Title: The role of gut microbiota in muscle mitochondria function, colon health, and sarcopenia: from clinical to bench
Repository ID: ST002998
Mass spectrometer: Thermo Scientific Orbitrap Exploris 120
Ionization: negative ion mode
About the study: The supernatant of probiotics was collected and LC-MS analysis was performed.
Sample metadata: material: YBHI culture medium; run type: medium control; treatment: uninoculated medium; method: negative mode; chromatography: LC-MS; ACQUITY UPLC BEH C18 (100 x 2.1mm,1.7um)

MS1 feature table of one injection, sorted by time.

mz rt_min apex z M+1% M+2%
284.2 3.14 7.7e5 - - -
335.0 3.14 3.9e5 - - -
328.1 3.14 3.8e5 - - -
382.1 3.14 1.8e5 - - -
274.1 3.15 1.7e6 - - -
354.2 3.15 1.0e6 1 38 -
338.2 3.15 8.3e5 - - -
297.1 3.15 5.9e5 - - -
475.2 3.15 5.8e5 - - -
787.3 3.15 5.7e5 1 52 -
237.0 3.15 4.6e5 - - -
364.2 3.15 3.8e5 - - -
286.1 3.15 3.4e5 - - -
390.1 3.15 2.3e5 - - -
579.8 3.15 1.9e5 - - -
313.1 3.15 1.6e5 - - -
299.1 3.16 1.7e6 - - -
145.1 3.16 1.3e6 - - -
267.1 3.16 1.3e6 - - -
207.1 3.16 1.2e6 - - -
633.3 3.16 1.1e6 1 36 -
331.2 3.16 1.1e6 - - -
277.0 3.16 1.0e6 - - -
435.2 3.16 1.0e6 - - -
447.2 3.16 8.3e5 - - -
371.2 3.16 7.3e5 - - -
320.2 3.16 4.6e5 - - -
73.0 3.16 4.5e5 - - -
374.2 3.16 3.9e5 - - -
686.3 3.16 3.2e5 - - -
359.7 3.16 3.0e5 - - -
297.0 3.16 2.6e5 - - -
360.2 3.16 1.8e5 - - -
349.2 3.18 1.8e6 1 13 -
292.1 3.18 1.3e6 - - -
241.1 3.18 9.4e5 - - -
187.1 3.18 8.8e5 - - -
287.1 3.18 5.9e5 - - -
121.0 3.18 2.8e5 - - -
610.3 3.18 2.2e5 - - -
645.4 3.18 2.1e5 1 33 -
1160.6 3.18 2.1e5 1 55 -
247.1 3.18 1.6e5 - - -
83.0 3.18 1.5e5 - - -
343.2 3.19 2.6e6 - - -
470.2 3.19 1.4e6 1 32 -
341.2 3.19 8.6e5 - - -
105.0 3.19 6.9e5 - - -
342.2 3.19 5.6e5 - - -
522.3 3.19 5.1e5 - - -
196.1 3.19 5.0e5 - - -
503.2 3.19 5.0e5 - - -
133.1 3.19 4.5e5 - - -
544.2 3.19 4.5e5 - - -
217.1 3.19 4.3e5 - - -
318.1 3.19 3.0e5 - - -
584.3 3.19 2.3e5 - - -
976.5 3.19 1.8e5 - - -
374.7 3.19 1.4e5 - - -
291.1 3.20 2.0e6 - - -
1122.6 3.20 2.0e6 1 59 21
256.1 3.20 1.5e6 - - -
378.2 3.20 1.5e6 - - -
258.1 3.20 1.5e6 - - -
214.1 3.20 1.2e6 - - -
770.3 3.20 7.9e5 1 50 15
74.7 3.20 7.3e5 - - -
375.2 3.20 6.4e5 - - -
538.3 3.20 5.8e5 - - -
1077.6 3.20 5.5e5 1 78 -
583.8 3.20 3.4e5 - - -
812.4 3.20 3.3e5 - - -
456.2 3.20 3.2e5 - - -
538.8 3.20 3.1e5 - - -
400.2 3.20 2.8e5 - - -
83.3 3.20 2.6e5 - - -
579.2 3.20 1.9e5 - - -
206.1 3.20 1.5e5 - - -
396.1 3.21 2.6e6 1 15 -
300.1 3.21 2.4e6 - - -
182.1 3.21 9.9e5 - - -
228.1 3.21 9.8e5 - - -
306.1 3.21 7.4e5 - - -
373.2 3.21 3.2e5 - - -
225.1 3.21 1.6e5 - - -
379.2 3.22 1.6e6 - - -
290.1 3.22 9.9e5 - - -
163.1 3.22 5.5e5 - - -
392.2 3.22 3.8e5 - - -
273.1 3.22 2.3e5 - - -
252.1 3.23 2.9e6 - - -
587.3 3.23 2.3e6 1 25 -
327.1 3.23 2.0e6 - - -
173.1 3.23 1.8e6 - - -
576.3 3.23 8.4e5 1 24 -
193.1 3.23 8.4e5 - - -
402.2 3.23 6.7e5 - - -
155.0 3.23 5.7e5 - - -
469.2 3.23 5.6e5 - - -
467.3 3.23 3.5e5 - - -
